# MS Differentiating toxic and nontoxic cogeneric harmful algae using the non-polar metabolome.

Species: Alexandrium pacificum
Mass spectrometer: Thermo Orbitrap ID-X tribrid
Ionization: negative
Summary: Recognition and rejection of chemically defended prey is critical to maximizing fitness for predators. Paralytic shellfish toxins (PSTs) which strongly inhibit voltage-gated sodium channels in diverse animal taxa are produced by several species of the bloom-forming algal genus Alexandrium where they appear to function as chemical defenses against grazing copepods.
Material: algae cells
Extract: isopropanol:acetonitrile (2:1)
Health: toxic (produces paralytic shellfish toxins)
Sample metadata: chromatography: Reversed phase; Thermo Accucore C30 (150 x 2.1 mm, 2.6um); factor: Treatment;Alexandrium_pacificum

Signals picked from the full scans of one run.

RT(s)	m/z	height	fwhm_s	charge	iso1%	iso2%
199	706.511	3.9e5	4	1	33	-
199	779.487	3.9e5	5	1	38	-
199	1422.993	2.9e5	3	1	83	46
199	688.462	2.7e5	4	-	-	-
199	999.534	2.4e5	4	1	54	-
199	607.530	2.3e5	8	1	50	-
199	563.504	2.0e5	5	1	44	-
199	931.688	1.7e5	8	-	-	-
199	857.498	1.5e5	5	1	69	63
199	405.017	1.4e5	14	-	-	-
199	607.567	1.1e5	6	-	-	-
199	831.636	1.1e5	13	-	-	-
199	694.437	4.8e5	4	-	-	-
199	760.558	3.2e5	4	1	38	-
199	493.427	2.7e5	3	1	31	-
199	453.395	2.7e5	7	-	-	-
199	579.499	2.5e5	5	1	42	-
199	679.588	1.5e5	6	1	70	-
199	276.992	1.2e5	10	-	-	-
199	671.510	1.1e5	15	-	-	-
199	854.583	1.0e5	2	-	-	-
200	821.553	5.4e5	3	1	58	16
200	789.495	4.6e5	5	1	76	16
200	581.515	3.9e5	6	1	39	-
200	748.498	3.4e5	3	1	35	-
200	763.421	2.3e5	3	1	43	-
200	293.176	2.2e5	11	-	-	-
200	549.433	2.0e5	3	1	44	-
200	729.471	1.8e5	5	-	-	-
200	664.516	1.5e5	3	-	-	-
200	741.471	1.4e5	4	1	62	-
200	684.484	1.3e5	3	-	-	-
200	423.007	1.3e5	16	-	-	-
200	682.526	1.3e5	5	2	57	-
200	355.321	1.2e5	4	-	-	-
200	634.505	1.1e5	3	-	-	-
200	539.481	1.1e5	5	-	-	-
200	543.407	1.1e5	4	-	-	-
200	691.479	4.3e5	12	-	-	-
200	985.519	3.6e5	6	1	75	25
200	299.099	3.5e5	11	-	-	-
200	765.404	2.3e5	5	-	-	-
200	670.482	2.2e5	4	1	39	-
200	688.492	2.0e5	4	1	40	-
200	637.541	1.3e5	8	-	-	-
200	1007.596	1.3e5	4	1	69	-
200	835.482	1.1e5	3	-	-	-
200	469.030	1.1e5	22	-	-	-
201	815.499	6.1e5	4	1	43	-
201	911.514	2.0e5	3	1	66	-
201	710.558	1.8e5	6	1	48	-
201	890.600	1.7e5	4	1	62	-
201	794.488	1.7e5	3	1	66	-
201	917.567	1.2e5	5	-	-	-
201	351.008	1.1e5	9	-	-	-
201	664.479	1.1e5	4	-	-	-
201	955.564	3.3e5	4	1	63	-
201	781.456	2.0e5	3	-	-	-
201	1001.514	2.0e5	5	1	78	-
201	657.450	1.4e5	3	-	-	-
201	785.459	1.3e5	4	-	-	-
201	756.489	1.2e5	2	-	-	-
201	714.471	1.2e5	5	-	-	-
201	273.017	1.1e5	33	-	-	-
202	643.479	4.0e5	6	1	42	-
203	855.488	2.1e5	4	1	62	-
203	692.482	2.0e5	9	-	-	-
203	981.580	1.7e5	8	1	69	-
203	993.663	1.4e5	4	-	-	-
203	755.487	1.4e5	3	-	-	-
203	656.417	1.4e5	4	1	38	-
203	984.839	6.6e5	3	1	63	19
203	918.610	4.8e5	4	1	62	24
203	693.495	2.8e5	5	1	58	-
203	156.981	1.7e5	4	-	-	-
203	355.019	1.6e5	23	-	-	-
203	1183.909	1.3e5	3	-	-	-
203	625.422	1.1e5	3	-	-	-
204	509.395	3.3e5	5	1	32	-
204	842.579	1.9e5	6	1	69	-
204	651.484	6.5e5	4	1	38	32
204	604.407	5.6e5	3	1	33	-
204	686.477	4.9e5	4	1	34	40
204	159.975	4.1e5	6	-	-	-
204	458.397	3.6e5	4	1	30	-
204	689.463	3.3e5	4	1	45	-
204	676.448	2.5e5	3	1	46	54
204	623.435	2.0e5	8	1	43	-
204	676.479	1.8e5	3	1	49	-
204	931.552	1.8e5	4	1	58	-
204	817.511	1.7e5	5	-	-	-
204	800.454	1.6e5	3	-	-	-
204	609.473	1.4e5	4	-	-	-
205	1010.854	6.4e5	3	1	53	20
205	652.479	5.9e5	4	1	36	27
205	861.585	4.4e5	4	1	42	-
205	565.520	4.3e5	5	-	-	-
205	878.600	3.2e5	4	1	31	-
205	1006.578	3.0e5	4	1	59	-
205	949.535	2.9e5	4	1	89	-
